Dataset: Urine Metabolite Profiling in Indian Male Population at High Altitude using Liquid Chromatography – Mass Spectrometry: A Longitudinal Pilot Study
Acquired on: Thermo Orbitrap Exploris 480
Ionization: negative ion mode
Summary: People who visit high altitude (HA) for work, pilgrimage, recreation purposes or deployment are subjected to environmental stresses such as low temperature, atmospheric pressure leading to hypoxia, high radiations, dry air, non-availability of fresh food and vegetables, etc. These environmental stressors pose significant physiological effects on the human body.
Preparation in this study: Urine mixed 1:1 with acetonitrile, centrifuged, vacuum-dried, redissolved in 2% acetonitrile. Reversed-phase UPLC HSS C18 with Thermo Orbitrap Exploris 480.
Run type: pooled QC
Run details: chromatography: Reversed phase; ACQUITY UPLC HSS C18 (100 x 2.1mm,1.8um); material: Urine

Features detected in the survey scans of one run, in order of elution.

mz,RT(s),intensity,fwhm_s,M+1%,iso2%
151.061,49,1.2e7,7,-,-
187.037,49,1.2e7,7,-,-
132.030,49,9.3e6,6,-,-
131.035,49,9.1e6,7,-,-
347.074,49,8.3e6,4,-,-
185.022,49,8.3e6,5,-,-
157.036,49,7.1e6,4,-,-
269.054,49,6.3e6,5,-,-
289.069,49,5.0e6,6,-,-
211.027,49,4.4e6,5,-,-
236.023,49,4.1e6,4,-,-
145.062,49,3.8e6,6,-,-
105.019,49,3.4e6,6,-,-
187.019,49,3.4e6,6,-,-
275.053,49,3.1e6,5,-,-
213.016,49,3.0e6,10,-,-
157.027,49,2.6e6,5,-,-
349.071,49,2.5e6,4,-,-
418.111,49,2.3e6,5,-,-
171.041,49,2.2e6,6,-,-
126.019,50,1.6e7,4,-,-
163.024,50,1.5e7,4,-,-
351.056,50,1.2e7,6,14,-
439.084,50,1.1e7,6,12,-
240.000,50,1.0e7,5,-,-
300.039,50,9.6e6,11,-,-
290.087,50,8.7e6,8,-,-
258.074,50,5.8e6,6,-,-
132.996,50,5.1e6,6,-,-
259.093,50,4.4e6,5,-,-
176.038,50,4.4e6,13,-,-
201.053,50,4.3e6,6,-,-
185.056,50,4.3e6,5,-,-
439.075,50,4.2e6,5,-,-
404.103,50,4.0e6,4,-,-
203.067,50,3.5e6,7,-,-
331.993,50,3.2e6,3,-,-
188.104,50,3.0e6,4,-,-
233.077,50,3.0e6,7,-,-
287.051,50,2.9e6,7,-,-
260.071,50,2.7e6,5,-,-
363.086,50,2.6e6,7,-,-
267.071,50,2.5e6,7,-,-
227.103,51,1.6e7,4,13,-
133.014,51,1.2e7,5,-,-
117.019,51,8.9e6,7,-,-
181.071,51,8.5e6,7,-,-
196.072,51,6.6e6,4,-,-
227.114,51,6.2e6,4,-,-
203.103,51,4.0e6,6,-,-
118.051,51,3.9e6,6,-,-
387.113,51,3.1e6,5,-,-
341.108,51,2.2e6,5,-,-
177.040,52,1.6e7,6,6,-
293.054,52,1.3e7,4,-,-
161.045,52,1.2e7,6,-,-
367.026,52,9.5e6,7,-,-
165.076,52,7.7e6,5,-,-
103.004,52,5.6e6,5,-,-
193.017,52,4.8e6,5,-,-
193.071,52,4.5e6,4,-,-
295.051,52,3.8e6,4,-,-
114.019,52,3.6e6,13,-,-
222.098,52,2.6e6,4,-,-
173.093,52,2.6e6,6,-,-
402.114,52,2.4e6,4,-,-
104.035,52,2.2e6,13,-,-
163.061,53,1.8e7,6,-,-
259.056,53,1.6e7,4,-,-
232.093,53,1.5e7,4,-,-
115.004,53,1.3e7,4,-,-
146.046,53,9.2e6,6,-,-
226.996,53,9.1e6,4,-,-
361.089,53,6.8e6,7,-,-
127.003,53,6.7e6,6,-,-
355.054,53,6.1e6,4,-,-
308.098,53,6.0e6,9,-,-
281.026,53,6.0e6,5,-,-
158.045,53,5.8e6,13,-,-
207.050,53,4.1e6,5,-,-
189.088,53,3.8e6,6,-,-
339.092,53,3.7e6,5,-,-
209.030,53,3.6e6,6,-,-
423.089,53,3.5e6,5,-,-
192.033,53,3.5e6,4,-,-
183.006,53,3.5e6,6,-,-
276.108,53,3.4e6,4,-,-
251.051,53,3.2e6,12,-,-
234.061,53,2.7e6,6,-,-
159.077,53,2.6e6,9,-,-
120.012,53,2.2e6,4,-,-
176.935,54,1.3e7,3,-,-
194.946,54,1.3e7,4,-,-
199.037,54,1.0e7,9,-,-
267.109,54,9.4e6,3,-,-
248.023,54,8.4e6,5,-,-
539.137,54,8.0e6,5,17,-
310.977,54,5.9e6,4,-,-
132.946,54,5.9e6,4,-,-
673.229,54,5.4e6,7,34,-
